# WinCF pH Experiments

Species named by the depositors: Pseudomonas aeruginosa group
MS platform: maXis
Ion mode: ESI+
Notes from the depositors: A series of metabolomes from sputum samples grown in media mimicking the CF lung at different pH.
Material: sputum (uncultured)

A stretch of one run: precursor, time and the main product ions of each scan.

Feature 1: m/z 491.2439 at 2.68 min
110.0716 : 57 / 127.0854 : 40 / 155.0833 : 41 / 197.1055 : 78 / 198.1243 : 52 / 212.1372 : 24 / 214.1282 : 100 / 226.1201 : 67 / 234.0998 : 30 / 240.1233 : 77 / 249.1354 : 38 / 257.1244 : 67 / 258.1099 : 63 / 289.1500 : 60 / 294.1533 : 24 / 297.1606 : 99 / 302.1188 : 34 / 323.1747 : 27 / 335.1460 : 33 / 337.1725 : 33 / 345.6901 : 91 / 354.7034 : 34 / 363.1399 : 50 / 380.1690 : 74 / 409.7193 : 64 / 412.1938 : 54 / 422.2237 : 44 / 431.6914 : 43 / 439.2426 : 43 / 440.2410 : 34 / 463.2039 : 24 / 468.2634 : 88 / 469.2151 : 34 / 469.2715 : 26 / 470.7214 : 34 / 479.2338 : 66

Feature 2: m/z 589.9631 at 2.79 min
98.9234 : 13 / 115.0483 : 10 / 127.0898 : 15 / 128.0913 : 10 / 129.1034 : 10 / 147.0784 : 19 / 155.0766 : 18 / 157.1005 : 28 / 158.1019 : 10 / 168.0645 : 10 / 184.0710 : 10 / 208.1471 : 11 / 227.1012 : 13 / 244.1287 : 100 / 245.1350 : 25 / 266.1160 : 19 / 272.1817 : 10 / 282.1794 : 12 / 283.1149 : 13 / 309.1473 : 10 / 317.0294 : 10 / 339.1568 : 10 / 354.1870 : 11 / 355.1597 : 15 / 371.7063 : 11 / 409.7341 : 10 / 424.2411 : 10 / 429.2523 : 11 / 454.2663 : 16 / 485.5720 : 11 / 517.2424 : 10 / 538.3214 : 17 / 550.3096 : 10 / 567.7648 : 12 / 582.2552 : 14 / 588.1362 : 11

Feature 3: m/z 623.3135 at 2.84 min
84.0446 : 6 / 127.0860 : 19 / 140.0833 : 6 / 142.9565 : 7 / 147.0773 : 6 / 148.0686 : 6 / 155.0808 : 20 / 156.0839 : 6 / 157.0961 : 10 / 185.0966 : 6 / 186.0952 : 6 / 198.1180 : 6 / 224.1468 : 6 / 227.1048 : 10 / 244.1298 : 100 / 245.1299 : 25 / 252.1323 : 9 / 283.1587 : 5 / 309.1930 : 7 / 310.2005 : 6 / 320.9813 : 7 / 331.1615 : 14 / 374.1827 : 6 / 376.2042 : 6 / 486.7353 : 6 / 507.2955 : 5 / 515.6528 : 6 / 516.2418 : 7 / 520.2446 : 6 / 527.9352 : 6 / 563.7983 : 6 / 565.6075 : 6 / 565.7967 : 6 / 568.9552 : 7 / 591.5983 : 6 / 600.3235 : 6

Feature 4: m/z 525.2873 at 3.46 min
110.0735 : 13 / 136.0727 : 9 / 143.1157 : 12 / 178.9559 : 13 / 202.0214 : 11 / 211.0454 : 11 / 212.1065 : 11 / 212.1442 : 15 / 227.0983 : 15 / 244.9327 : 10 / 255.1478 : 15 / 272.0933 : 14 / 275.1347 : 10 / 299.1531 : 12 / 318.9224 : 8 / 331.2056 : 12 / 350.0113 : 11 / 355.1323 : 13 / 356.7637 : 10 / 365.0033 : 8 / 365.1477 : 11 / 367.0189 : 9 / 390.1728 : 11 / 405.0601 : 13 / 412.1481 : 13 / 421.1761 : 10 / 433.2180 : 8 / 442.8198 : 11 / 449.2430 : 10 / 466.8594 : 12 / 478.9500 : 9 / 482.8515 : 13 / 496.1064 : 15 / 504.2196 : 10 / 523.2866 : 13 / 525.2941 : 100

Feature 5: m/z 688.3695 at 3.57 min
120.0799 : 12 / 129.0990 : 9 / 196.8647 : 13 / 202.0922 : 11 / 229.1430 : 8 / 231.0940 : 12 / 244.1278 : 9 / 252.1333 : 12 / 263.1413 : 10 / 305.8884 : 9 / 383.2269 : 14 / 388.7569 : 10 / 390.9470 : 8 / 391.2733 : 14 / 394.1174 : 11 / 456.1457 : 10 / 457.1779 : 9 / 470.2634 : 11 / 480.2677 : 17 / 480.8316 : 9 / 491.9845 : 10 / 504.9572 : 9 / 517.8807 : 12 / 519.4516 : 10 / 536.8793 : 8 / 537.7548 : 13 / 537.9807 : 9 / 556.2437 : 11 / 569.7851 : 10 / 570.1220 : 10 / 572.2361 : 9 / 628.9046 : 8 / 636.2991 : 8 / 639.7737 : 14 / 668.3170 : 9 / 688.3676 : 100

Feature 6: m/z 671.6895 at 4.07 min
116.0719 : 28 / 120.0830 : 25 / 165.0119 : 14 / 226.1257 : 13 / 233.1654 : 13 / 252.1443 : 16 / 260.1347 : 12 / 263.1395 : 100 / 264.1428 : 18 / 288.0294 : 12 / 305.8359 : 12 / 307.6742 : 18 / 320.8102 : 14 / 323.1750 : 30 / 356.1594 : 12 / 388.8388 : 11 / 410.2454 : 16 / 415.2307 : 11 / 427.2641 : 15 / 443.2339 : 12 / 446.3110 : 12 / 453.2121 : 14 / 471.2274 : 13 / 490.2923 : 22 / 492.7735 : 11 / 496.5890 : 13 / 519.2888 : 14 / 519.8136 : 12 / 528.5059 : 14 / 535.3094 : 16 / 556.2197 : 12 / 562.7836 : 12 / 585.3075 : 12 / 593.9742 : 15 / 634.9303 : 14 / 635.2158 : 14

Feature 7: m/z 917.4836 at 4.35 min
86.0944 : 41 / 212.0894 : 49 / 223.1319 : 38 / 274.1007 : 49 / 370.1717 : 39 / 411.1564 : 54 / 430.2406 : 41 / 517.7859 : 53 / 523.9695 : 59 / 547.0093 : 39 / 548.8752 : 60 / 562.2941 : 50 / 567.9079 : 39 / 575.2217 : 58 / 609.9915 : 38 / 610.2860 : 44 / 612.9161 : 41 / 614.2850 : 43 / 614.8250 : 43 / 615.3306 : 95 / 615.8329 : 52 / 630.3864 : 42 / 631.8945 : 55 / 632.3493 : 40 / 642.0739 : 49 / 699.4222 : 100 / 702.3481 : 38 / 713.4016 : 44 / 713.9964 : 38 / 766.3549 : 62 / 775.1516 : 38 / 780.9569 : 41 / 810.4613 : 62 / 842.4156 : 50 / 915.5317 : 64 / 915.6752 : 38

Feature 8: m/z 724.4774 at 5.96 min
120.0788 : 18 / 129.1059 : 9 / 169.1281 : 12 / 184.0800 : 11 / 186.0778 : 10 / 213.1473 : 11 / 244.1992 : 9 / 248.1102 : 10 / 262.9093 : 10 / 283.1655 : 10 / 288.2847 : 11 / 293.2418 : 12 / 304.0070 : 9 / 311.1221 : 10 / 319.2139 : 9 / 322.1435 : 14 / 337.1566 : 10 / 339.3062 : 15 / 374.2329 : 9 / 398.2481 : 9 / 408.2232 : 11 / 413.2388 : 14 / 421.1112 : 9 / 437.1953 : 100 / 438.1999 : 25 / 438.2642 : 9 / 449.9642 : 11 / 471.4281 : 15 / 504.0326 : 10 / 527.3145 : 10 / 532.9578 : 10 / 585.5223 : 10 / 688.2326 : 10 / 708.8427 : 9 / 720.5657 : 9 / 720.6031 : 13

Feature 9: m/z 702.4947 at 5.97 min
129.1036 : 10 / 136.0775 : 22 / 182.0809 : 10 / 183.1474 : 10 / 184.0793 : 14 / 199.1640 : 12 / 213.0951 : 10 / 265.1574 : 10 / 266.9342 : 11 / 269.1537 : 13 / 271.1696 : 10 / 275.1581 : 11 / 286.2883 : 12 / 288.2905 : 100 / 288.3538 : 13 / 289.2939 : 35 / 290.2641 : 12 / 291.2640 : 10 / 317.3343 : 11 / 328.1977 : 12 / 339.2929 : 15 / 364.2721 : 14 / 378.1269 : 11 / 382.7679 : 11 / 418.1509 : 10 / 426.3447 : 10 / 432.8296 : 13 / 435.2191 : 11 / 438.2184 : 15 / 459.6763 : 13 / 471.7519 : 13 / 492.2271 : 10 / 513.2634 : 12 / 516.2310 : 14 / 519.3656 : 12 / 647.2924 : 12

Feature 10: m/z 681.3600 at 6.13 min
111.0391 : 6 / 136.0773 : 9 / 213.1529 : 5 / 259.1385 : 5 / 268.1563 : 4 / 270.3188 : 5 / 285.1253 : 4 / 293.2176 : 5 / 294.1783 : 7 / 295.1815 : 5 / 303.1165 : 5 / 335.1516 : 4 / 338.2995 : 6 / 342.1200 : 4 / 369.0399 : 5 / 389.2073 : 5 / 401.1925 : 5 / 429.1521 : 6 / 431.0068 : 5 / 431.4076 : 4 / 434.8868 : 5 / 436.1729 : 6 / 437.1928 : 100 / 437.8766 : 4 / 438.1961 : 19 / 439.2009 : 16 / 459.2283 : 4 / 471.2548 : 4 / 473.0387 : 4 / 483.1659 : 5 / 499.3792 : 5 / 504.9115 : 4 / 595.9184 : 5 / 679.4053 : 4

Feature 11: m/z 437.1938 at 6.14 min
82.8696 : 7 / 110.0714 : 8 / 121.0237 : 7 / 140.0408 : 6 / 140.9527 : 6 / 147.0471 : 8 / 163.0033 : 7 / 177.0914 : 7 / 184.0764 : 6 / 211.1406 : 7 / 230.1610 : 6 / 236.1403 : 7 / 242.9394 : 6 / 249.0281 : 6 / 257.1106 : 7 / 259.0842 : 8 / 274.0411 : 8 / 276.1049 : 10 / 278.9296 : 6 / 281.1550 : 12 / 283.1183 : 10 / 285.1791 : 7 / 287.2035 : 6 / 296.8711 : 7 / 298.1431 : 6 / 303.1174 : 12 / 304.1248 : 7 / 305.1275 : 9 / 323.1393 : 6 / 348.0504 : 7 / 351.1576 : 9 / 361.2003 : 7 / 363.1940 : 7 / 391.2414 : 10 / 431.1599 : 9 / 437.1926 : 100

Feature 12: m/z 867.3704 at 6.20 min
102.0780 : 6 / 118.0874 : 8 / 188.1196 : 6 / 194.2044 : 5 / 286.8634 : 6 / 313.2643 : 6 / 320.2550 : 5 / 328.1974 : 6 / 411.2486 : 6 / 416.2123 : 6 / 437.1861 : 33 / 437.2863 : 7 / 439.2505 : 6 / 449.1376 : 6 / 453.1692 : 100 / 453.2756 : 6 / 453.3137 : 6 / 454.1685 : 22 / 455.1711 : 26 / 456.1655 : 9 / 457.1520 : 6 / 472.8789 : 5 / 522.1594 : 5 / 523.2137 : 6 / 532.7692 : 7 / 533.3245 : 7 / 554.1777 : 7 / 587.2594 : 6 / 603.5375 : 9 / 605.5436 : 9 / 622.2964 : 6 / 633.0935 : 6 / 683.0997 : 5 / 796.1108 : 6 / 834.4542 : 7 / 865.4928 : 6
